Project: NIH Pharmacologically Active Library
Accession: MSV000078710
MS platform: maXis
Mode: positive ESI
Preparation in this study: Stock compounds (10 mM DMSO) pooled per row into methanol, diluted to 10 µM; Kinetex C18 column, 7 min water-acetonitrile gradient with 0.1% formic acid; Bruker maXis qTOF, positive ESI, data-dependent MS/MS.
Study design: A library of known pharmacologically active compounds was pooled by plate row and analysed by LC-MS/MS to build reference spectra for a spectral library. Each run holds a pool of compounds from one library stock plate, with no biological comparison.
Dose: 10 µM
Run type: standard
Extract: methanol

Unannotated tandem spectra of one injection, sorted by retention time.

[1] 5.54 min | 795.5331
intense (above 20% of base peak): [162.0633,273.1451,324.1612,379.2130,420.8680,435.1688,514.5551,534.9073,543.2070,543.2441]

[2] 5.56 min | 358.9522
intense (above 20% of base peak): [170.9784,198.9707,250.9872,273.9947,274.9969,275.9928,343.9326,345.9301,346.9359,358.9547]

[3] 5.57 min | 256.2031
intense (above 20% of base peak): [156.0807,171.1048,256.2039]
moderate (5-20%): [70.0418,157.0776,170.0991,184.1080,185.1202,211.9933,212.1440]

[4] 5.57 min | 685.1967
intense (above 20% of base peak): [354.0965,356.0914]
moderate (5-20%): [191.9773,202.0904,353.1439,353.2769,353.6894,355.1001,357.0958,374.1137]

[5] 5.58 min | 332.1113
intense (above 20% of base peak): [123.0408,141.0235,154.0154,155.0178,164.0750,193.0046,212.0685,231.0401,247.0401,276.0541]

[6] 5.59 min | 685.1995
intense (above 20% of base peak): [298.0332,354.0969]
moderate (5-20%): [192.8719,283.1800,283.9342,342.9791,352.2415,354.9545,437.2516,466.8884]

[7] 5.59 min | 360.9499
intense (above 20% of base peak): [102.0918,123.1139,198.9731,273.9950,275.9939,283.2569,343.9391,345.9279,358.9541,360.9519]

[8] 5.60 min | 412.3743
intense (above 20% of base peak): [117.0684,124.1234,133.0654,145.0512,202.1017,203.1018,233.0473,283.2651,316.1377,325.2193]

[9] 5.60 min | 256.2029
intense (above 20% of base peak): [102.9627,130.9562,154.0885,172.1013,183.9063,184.1077,196.1112,211.1248,254.1736,256.2031]

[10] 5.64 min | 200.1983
intense (above 20% of base peak): [79.0992,110.9732,114.9587,118.0653,124.0479,126.9779,127.0497,133.0416,138.9721,200.1989]

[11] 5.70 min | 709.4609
intense (above 20% of base peak): [240.9339,317.1469,410.3101,424.0178,479.1952,488.7451,603.4308,688.3627,707.4386,709.4554]

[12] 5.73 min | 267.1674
intense (above 20% of base peak): [98.9838,100.1125,114.9608,133.0875,172.1089,195.1087,196.0942,207.0864,226.1646,241.9296]

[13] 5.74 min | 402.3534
intense (above 20% of base peak): [283.2588,284.2620]
moderate (5-20%): [117.0703,121.0994,127.0070,185.0739,202.1014,243.1478,288.1821,316.0983]

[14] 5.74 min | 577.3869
intense (above 20% of base peak): [109.0587,250.9310,283.6856,308.9169,420.1776,429.8780,577.3870]
moderate (5-20%): [197.1100,320.9899,341.2004]

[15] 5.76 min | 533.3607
intense (above 20% of base peak): [134.9910,137.0827,216.9221,268.1385,345.0130,365.2356,381.8415,444.1751,530.3000,533.3569]

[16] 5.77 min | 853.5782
intense (above 20% of base peak): [107.9620,202.1044,263.1459,312.0140,504.3034,742.1983,787.5467,801.5673,850.9950,853.5856]

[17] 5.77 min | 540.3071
intense (above 20% of base peak): [235.0735,236.0813,237.0845,263.0508,267.0461,269.0618,305.0578,306.0701,307.0839,509.2644]

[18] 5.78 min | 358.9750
intense (above 20% of base peak): [109.9086,116.0523,121.0908,133.0647,186.0829,193.8821,204.0762,229.9688,230.1727,261.1223]

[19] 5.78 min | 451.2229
intense (above 20% of base peak): [451.2279]
moderate (5-20%): [91.0547,105.0718,210.9658,256.3009,314.8508,315.7096,423.8828,444.1711,449.2824]

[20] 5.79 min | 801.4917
intense (above 20% of base peak): [200.9743,202.0564,289.1463,412.9675,429.1032,507.2759,543.1654,592.7806,707.1113,798.5106]

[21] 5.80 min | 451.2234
intense (above 20% of base peak): [295.0207,451.2297]
moderate (5-20%): [154.9345,207.0579,233.9352,259.8403,303.8411,310.9074,316.9094,336.9419]

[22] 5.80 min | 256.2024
intense (above 20% of base peak): [156.0794,158.1069,171.1037,172.1077,184.1080,212.1306,256.2048]
moderate (5-20%): [116.0690,173.9338,186.9227]

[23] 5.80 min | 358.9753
intense (above 20% of base peak): [116.0501,123.1163,147.0875,156.0962,159.0670,160.9199,177.0081,191.0296,252.8835,275.1883]

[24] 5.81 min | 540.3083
intense (above 20% of base peak): [67.0803,221.0515,236.0794,237.0829,269.0606,272.2509,305.0562,321.9281,323.0611,509.2679]

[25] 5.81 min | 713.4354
intense (above 20% of base peak): [713.4436]
moderate (5-20%): [170.0912,189.0513,262.9231,342.0542,407.1788,440.8463,451.2629,634.2410,684.5297]

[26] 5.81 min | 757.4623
intense (above 20% of base peak): [183.1054,224.9153,283.8970,407.1913,408.2001,416.0105,465.3582,543.4387,709.2878,757.4636]

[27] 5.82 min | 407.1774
intense (above 20% of base peak): [77.9651,96.1126,157.1008,158.9315,181.1044,200.1483,238.0908,241.8246,296.1638,407.1792]

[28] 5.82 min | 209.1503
intense (above 20% of base peak): [111.0802,130.9835,133.0968,134.1073,147.1152,151.1182,165.1347,167.8378,179.1071,209.1513]

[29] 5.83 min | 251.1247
intense (above 20% of base peak): [98.9754,103.0475,105.0705,133.0648,154.0192,165.0670,177.0505,185.9281,220.0702,239.1608]

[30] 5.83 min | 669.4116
intense (above 20% of base peak): [669.4174]
moderate (5-20%): [111.0425,199.0881,216.0903,318.2290,402.9372,407.1765,408.1764,477.3279,562.8087]

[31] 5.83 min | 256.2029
intense (above 20% of base peak): [143.0778,149.9046,153.0254,156.0798,167.0034,171.1036,172.1075,184.1168,236.0742,256.2068]

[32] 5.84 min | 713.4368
intense (above 20% of base peak): [230.9886,286.1250,325.1804,367.0561,407.1819,446.4516,463.1583,509.5331,711.4949,713.4431]

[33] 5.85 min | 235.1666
intense (above 20% of base peak): [179.1059]
moderate (5-20%): [95.0493,105.0710,121.0641,123.0436,135.0804,136.0918,146.0765,177.0923,180.1086]

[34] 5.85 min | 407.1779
intense (above 20% of base peak): [130.9994,145.1062,173.1305,213.1192,218.0904,235.1699,242.0599,325.1007,361.1692,407.1837]

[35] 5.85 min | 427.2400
intense (above 20% of base peak): [193.1186,232.1547,235.1272,237.1397,280.8335,295.6844,325.1799,327.1496,335.8687,427.2454]

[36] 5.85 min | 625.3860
intense (above 20% of base peak): [407.1724,625.3894]
moderate (5-20%): [105.9181,185.9579,214.1141,287.1475,302.6801,500.6671,504.2230,623.2614]

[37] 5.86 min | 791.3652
intense (above 20% of base peak): [331.1905,356.1783,407.1756,408.1865,411.0322,427.2497,494.9782,550.1924,553.2874,601.0327]

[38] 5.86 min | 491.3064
intense (above 20% of base peak): [257.1489]
moderate (5-20%): [134.0307,256.1192,270.1598,272.1493,276.1636,276.9842,363.1465,389.2278,419.1913]

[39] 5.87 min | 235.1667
intense (above 20% of base peak): [115.0548,123.0445,135.0394,163.0719,179.1051,180.1138,219.1309,235.1689]
moderate (5-20%): [133.0967,147.1199]

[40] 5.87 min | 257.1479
intense (above 20% of base peak): [103.0737,116.9735,156.9777,157.0999,168.0596,171.1062,172.1272,183.9133,189.0704,194.1203]

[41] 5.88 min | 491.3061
intense (above 20% of base peak): [164.0992,216.0698,257.1526,269.0583,274.1591,315.1896,355.0934,370.9865,381.2076,437.1846]

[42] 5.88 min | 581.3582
intense (above 20% of base peak): [581.3619]
moderate (5-20%): [171.0635,172.0672,215.0820,243.8250,287.1459,298.0850,357.8028,443.7722,479.6527]

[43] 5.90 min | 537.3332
intense (above 20% of base peak): [111.0394,199.0943,255.1930,307.1395,353.1440,404.0085,425.2359,528.3169,535.3536,537.3373]

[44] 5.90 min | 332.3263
intense (above 20% of base peak): [121.0659,149.0974,171.9889,219.0404,240.2662]
moderate (5-20%): [62.0747,117.1458,171.1025,220.0427,243.0810]

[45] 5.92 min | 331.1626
intense (above 20% of base peak): [121.0636,187.0158,219.0409,240.2672]
moderate (5-20%): [94.0379,110.0651,127.0150,149.0969,159.1022,179.8076]

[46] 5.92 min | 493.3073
intense (above 20% of base peak): [102.0859,124.1233,133.0647,227.1118,322.1646,377.8073,383.8550,398.2126,405.1577,423.1618]

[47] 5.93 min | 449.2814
intense (above 20% of base peak): [449.2870]
moderate (5-20%): [112.0494,193.0404,208.0789,210.1339,233.0594,307.2054,313.9860,352.8766,356.8849]

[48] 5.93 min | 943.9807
intense (above 20% of base peak): [91.0623,262.1202,287.8852,383.1105,539.9830,612.2394,632.7584,715.5995,793.6525,943.9774]

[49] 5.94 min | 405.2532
intense (above 20% of base peak): [133.0648,135.0026,151.0693,278.8192,298.2260,309.2077,313.1507,327.1604,351.3901,392.1943]

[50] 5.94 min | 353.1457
intense (above 20% of base peak): [151.1133,155.0585,168.0803,186.9173,190.1229,195.1062,211.1045,259.0742,298.1367,325.2192]

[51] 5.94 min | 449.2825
intense (above 20% of base peak): [127.0767,148.0534,157.9069,217.1069,218.1081,238.1215,259.1126,275.0168,305.2063,449.2870]

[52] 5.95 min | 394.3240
intense (above 20% of base peak): [95.1025,121.0864,145.0511,158.9691,233.0594,251.1205,268.1483,282.9556,293.8631,345.2423]

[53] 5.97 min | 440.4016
intense (above 20% of base peak): [102.0904,283.2598,284.2693,300.2879,340.3174]
moderate (5-20%): [123.1207,260.2189,285.2656,306.1559,341.3215]

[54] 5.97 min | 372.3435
intense (above 20% of base peak): [100.1108,142.1583]
moderate (5-20%): [102.0878,116.1054,136.1752,202.1827,203.1737,243.8715,260.8582,370.3612]

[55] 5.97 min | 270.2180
intense (above 20% of base peak): [156.0810,170.0950,171.1032,172.1041,184.1114,270.2208]
moderate (5-20%): [119.8933,155.0771,178.9091,226.9615]

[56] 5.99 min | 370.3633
intense (above 20% of base peak): [100.1116,142.1575]
moderate (5-20%): [143.1609,202.1781,370.3672]
faint (below 5%): [62.0308,107.0477,175.9397,203.1776,259.0610]

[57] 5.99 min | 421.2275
intense (above 20% of base peak): [141.0941,164.1883,203.0384,221.0513,243.0764,269.9240,331.0126,331.8496,336.1638,419.1742]

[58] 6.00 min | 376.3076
intense (above 20% of base peak): [102.0892,164.1143,184.1085,197.9016,221.0099,284.9374,294.0299,309.8271,311.2904,368.3652]

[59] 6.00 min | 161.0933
intense (above 20% of base peak): [105.0688,115.0555,116.0585,117.0660,122.9109,128.0609,131.0483,145.0634,147.0770,155.0583]

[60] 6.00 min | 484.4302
intense (above 20% of base peak): [128.9459,135.0649,209.1567,267.0865,277.1760,340.3119,341.3236,371.9990,400.7941,409.8542]

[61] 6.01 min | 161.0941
intense (above 20% of base peak): [103.0533,105.0683,118.8756,121.0611,128.0641,131.0473,133.1034,141.0707,145.0707,146.0708]

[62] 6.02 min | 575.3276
intense (above 20% of base peak): [224.1131,298.1229,299.1566,300.1679,300.2574,301.1427,317.1702,347.8878,416.1039,532.8836]

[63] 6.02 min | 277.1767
intense (above 20% of base peak): [105.0688,115.0523,131.0802,149.0268,159.0814,168.0958,177.0883,179.1072,221.1113,235.1655]

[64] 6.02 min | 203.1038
intense (above 20% of base peak): [105.0701,121.0653,127.0555,131.0485,133.0976,136.9965,142.0819,145.0638,146.0727,161.0945]

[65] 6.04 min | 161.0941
intense (above 20% of base peak): [100.9668,103.0535,105.0692,117.0733,121.0644,128.0545,130.0488,131.0449,145.0673,146.0711]

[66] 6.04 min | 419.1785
intense (above 20% of base peak): [230.0245,238.2197,243.0424,268.1686,284.2627,285.1107,305.2165,321.1292,371.2319,419.1749]

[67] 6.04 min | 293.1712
intense (above 20% of base peak): [111.0455,135.0389,143.8525,153.0549,158.9389,172.1116,177.9043,184.9224,195.0998,209.1136]

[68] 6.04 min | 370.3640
intense (above 20% of base peak): [110.1298,119.0818,142.1576,143.1616,150.0922,199.0824,222.1092,253.0924,279.8835,297.8960]

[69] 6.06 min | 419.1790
intense (above 20% of base peak): [151.0032,213.1046,215.0850,233.1748,315.8544,321.1460,336.1240,342.7282,344.8355,347.1680]

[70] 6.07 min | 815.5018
intense (above 20% of base peak): [186.1343,243.1294,292.1832,299.1788,482.7266,557.6687,559.0844,581.6868,642.2563,671.0106]

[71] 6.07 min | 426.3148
intense (above 20% of base peak): [87.0987,120.9854,174.8933,179.0344,202.1108,248.8797,294.2111,311.2950,324.2139,368.3472]

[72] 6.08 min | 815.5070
intense (above 20% of base peak): [815.5118]
moderate (5-20%): [216.0903,364.0344,402.4019,404.9016,438.8927,490.0176,651.3884,686.0460,730.4133]

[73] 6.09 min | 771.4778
intense (above 20% of base peak): [771.4883]
moderate (5-20%): [155.1700,243.1200,329.1866,394.8514,505.1215,645.3319,685.3754,725.1725,768.9344]

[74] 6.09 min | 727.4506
intense (above 20% of base peak): [727.4575]
moderate (5-20%): [155.0665,187.9309,271.7290,311.2585,425.1251,434.0482,464.2468,641.3507,723.3995]

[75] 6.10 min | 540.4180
intense (above 20% of base peak): [123.1153,283.2621,284.2637,340.3191]
moderate (5-20%): [95.0838,102.0908,128.1059,341.3206,366.3383,540.4211]

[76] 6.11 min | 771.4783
intense (above 20% of base peak): [771.4850]
moderate (5-20%): [118.9907,156.0714,159.0495,199.0912,332.1729,435.3432,523.3059,676.7824,688.3682]

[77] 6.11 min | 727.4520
intense (above 20% of base peak): [727.4585]
moderate (5-20%): [116.1463,243.1138,463.2526,641.3730]
faint (below 5%): [142.0559,200.0920,317.1612,598.4738,684.3843]

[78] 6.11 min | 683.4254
intense (above 20% of base peak): [683.4344]
moderate (5-20%): [129.9899,141.0565,158.9691,287.1471,369.2483,436.2241,440.1990,587.2882,597.3207]

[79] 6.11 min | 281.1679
intense (above 20% of base peak): [67.0396,87.0913,101.9540,105.9345,108.0593,117.0102,121.0316,182.1103,224.1251,251.1526]

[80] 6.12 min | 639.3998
intense (above 20% of base peak): [375.2120,639.4067]
moderate (5-20%): [143.0921,216.0933,271.1528,313.7251,332.0786,346.8789,391.1811,466.6561]

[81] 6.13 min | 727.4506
intense (above 20% of base peak): [727.4568]
moderate (5-20%): [244.1279]
faint (below 5%): [157.0702,199.1079,275.1390,391.1821,510.1042,577.0784,642.3655,723.4644]

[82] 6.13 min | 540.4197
intense (above 20% of base peak): [123.1158,283.2622,340.3203,341.3262,366.3283,377.9816]
moderate (5-20%): [102.0908,135.0096,409.4320,451.5213]

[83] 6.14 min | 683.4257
intense (above 20% of base peak): [683.4332]
moderate (5-20%): [186.0829,259.1138,597.3324]
faint (below 5%): [169.0676,271.1537,419.2475,435.2230,597.3821,598.3230]

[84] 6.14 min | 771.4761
intense (above 20% of base peak): [219.1712,280.9437,285.9905,303.1267,343.8349,701.6176,771.4842]
moderate (5-20%): [333.1859,445.1827,555.8000]

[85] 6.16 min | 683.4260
intense (above 20% of base peak): [683.4301]
moderate (5-20%): [199.0910,215.0814,243.1180,405.1649,557.2881,597.3256]
faint (below 5%): [200.0891,287.1426,331.1731]

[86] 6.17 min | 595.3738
intense (above 20% of base peak): [595.3808]
moderate (5-20%): [199.0919,243.1145,393.2000,509.2684,510.2774]
faint (below 5%): [120.0962,202.0789,271.1355,316.2295]

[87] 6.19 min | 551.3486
intense (above 20% of base peak): [465.2405,551.3522]
moderate (5-20%): [115.9597,142.0584,173.0163,199.0882,215.0940,260.0457,466.2476,479.2737]

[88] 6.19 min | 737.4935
intense (above 20% of base peak): [194.9755,256.9480,331.1614,392.1351,392.8448,409.1457,416.2216,457.1551,530.8271,619.4012]

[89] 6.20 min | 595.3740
intense (above 20% of base peak): [595.3803]
moderate (5-20%): [127.0374,142.0612,155.0661,199.0905,331.1734,509.2702]
faint (below 5%): [230.1138,271.1509,347.1620]

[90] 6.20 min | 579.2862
intense (above 20% of base peak): [301.1386,303.1510]
moderate (5-20%): [107.0519,171.0635,174.9907,300.1504,302.1405,303.2481,330.9115,393.8198]

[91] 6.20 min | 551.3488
intense (above 20% of base peak): [551.3530]
moderate (5-20%): [215.0947,301.1432,465.2421,466.2477]
faint (below 5%): [115.9612,171.0631,197.8962,436.4192,508.4237]

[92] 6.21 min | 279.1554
intense (above 20% of base peak): [121.0258,149.0223]
moderate (5-20%): [96.9397,147.9782,150.0264,172.0646,259.1349]
faint (below 5%): [105.0268,110.0588,257.1363]

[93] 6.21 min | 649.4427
intense (above 20% of base peak): [649.4481]
faint (below 5%): [55.0099,131.0039,168.8811,189.1635,261.1188,374.9380,522.9414,575.5535,585.3311]

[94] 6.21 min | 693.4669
intense (above 20% of base peak): [129.9422,219.0968,301.1402,311.8346,419.1697,420.1902,424.2965,488.0105,601.3448,674.5676]

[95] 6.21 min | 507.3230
intense (above 20% of base peak): [507.3284]
moderate (5-20%): [127.0340,141.0517,155.0679,171.0599,216.0903,227.1272,232.0909,288.1451,421.2258]

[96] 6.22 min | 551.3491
intense (above 20% of base peak): [551.3530]
moderate (5-20%): [156.0735,171.0605,199.0927,287.1473,465.2476]
faint (below 5%): [215.0895,303.1351,425.2113,466.2437]

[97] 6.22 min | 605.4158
intense (above 20% of base peak): [605.4228]
moderate (5-20%): [437.2380]
faint (below 5%): [243.9866,245.8806,277.1893,301.1305,334.9317,339.8783,398.2283,570.9023]

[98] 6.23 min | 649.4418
intense (above 20% of base peak): [649.4496]
moderate (5-20%): [219.1380,327.1277,546.0587,603.4208]
faint (below 5%): [219.8427,229.0444,249.1592,316.9719,592.8479]

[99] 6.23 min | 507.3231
intense (above 20% of base peak): [507.3259]
moderate (5-20%): [171.0613,421.2156,422.2133]
faint (below 5%): [170.0912,369.9904,376.9023,383.0791,399.9420,435.2422]

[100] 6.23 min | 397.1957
intense (above 20% of base peak): [53.0088,105.0697,107.0840,119.0795,119.0933,133.0641,135.0800,144.0816,187.0260,376.7438]

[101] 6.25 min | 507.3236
intense (above 20% of base peak): [507.3266]
moderate (5-20%): [127.0340,155.0679,171.0618,243.1134,259.1162,381.1875,421.2192,505.3279]
faint (below 5%): [142.0565]

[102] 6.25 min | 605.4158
intense (above 20% of base peak): [605.4167]
moderate (5-20%): [315.1877]
faint (below 5%): [142.1649,154.0982,312.1473,332.8331,356.9146,409.8181,437.2302,492.1213]

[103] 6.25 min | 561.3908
intense (above 20% of base peak): [561.3969]
faint (below 5%): [128.1040,136.1125,184.1059,232.9346,301.1408,327.0089,378.2326,393.2094,437.4300]

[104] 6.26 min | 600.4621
intense (above 20% of base peak): [177.1033,297.1406,309.1969,322.8720,323.2083,345.1643,350.8042,377.0915,393.1326,511.2639]

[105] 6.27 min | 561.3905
intense (above 20% of base peak): [561.3944]
moderate (5-20%): [160.0399,282.1190,315.1826,335.0447,415.8562,426.8341,475.1604,554.7067]
faint (below 5%): [264.1898]

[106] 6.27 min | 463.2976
intense (above 20% of base peak): [463.3027]
moderate (5-20%): [127.0363,155.0683,260.9677,360.9724]
faint (below 5%): [111.0394,133.0738,156.0788,260.8938,378.2057]

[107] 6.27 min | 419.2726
intense (above 20% of base peak): [419.2744]
moderate (5-20%): [136.0638,215.1871,241.0822,267.8908,293.1343,294.1325,315.9888,336.7045,338.1194]

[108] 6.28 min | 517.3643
intense (above 20% of base peak): [517.3677]
faint (below 5%): [177.0955,289.1529,292.8572,349.1690,385.2288,446.1824,472.0719,509.1377,510.6523]

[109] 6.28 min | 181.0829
intense (above 20% of base peak): [101.9492,107.0482,107.0828,118.9212]

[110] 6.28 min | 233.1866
intense (above 20% of base peak): [105.0677,107.0539,107.0828,133.0974,143.0873,158.9239,167.9177,191.1094,217.1540,218.1649]

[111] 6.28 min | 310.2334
intense (above 20% of base peak): [107.0515,149.0572,161.0917,163.1165,202.1949,203.1045,204.1440,219.1711,232.7950,299.8919]

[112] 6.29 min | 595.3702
intense (above 20% of base peak): [177.0290,301.1479,315.1897,345.3642,357.1857,357.8443,416.0389,432.7927,482.6697,537.7281]

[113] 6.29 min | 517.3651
intense (above 20% of base peak): [517.3691]
faint (below 5%): [147.0669,177.0876,207.9698,215.1843,237.1703,240.7826,295.1610,352.0583,453.9690]

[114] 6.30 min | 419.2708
intense (above 20% of base peak): [292.0914,293.1291,419.2770]
moderate (5-20%): [88.0505,111.1138,112.0473,143.0873,171.0591,230.0488,388.8156]

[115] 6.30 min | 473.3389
intense (above 20% of base peak): [473.3425]
moderate (5-20%): [52.9683,93.0714,119.0819,284.8437,350.6853,401.2529]
faint (below 5%): [107.9662,132.9751,305.1655]

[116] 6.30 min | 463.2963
intense (above 20% of base peak): [133.0623,156.0788,171.0662,186.0828,222.9139,245.9868,275.8723,348.1181,350.6815,463.2990]

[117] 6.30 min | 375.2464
intense (above 20% of base peak): [94.0746,102.0900,103.1000,157.0900,183.0758,190.9032,207.1210,251.0795,306.0274,351.1080]

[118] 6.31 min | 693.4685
intense (above 20% of base peak): [123.1164,157.0501,210.1887,279.1848,310.9180,405.1577,406.8823,448.6792,501.1526,589.1129]
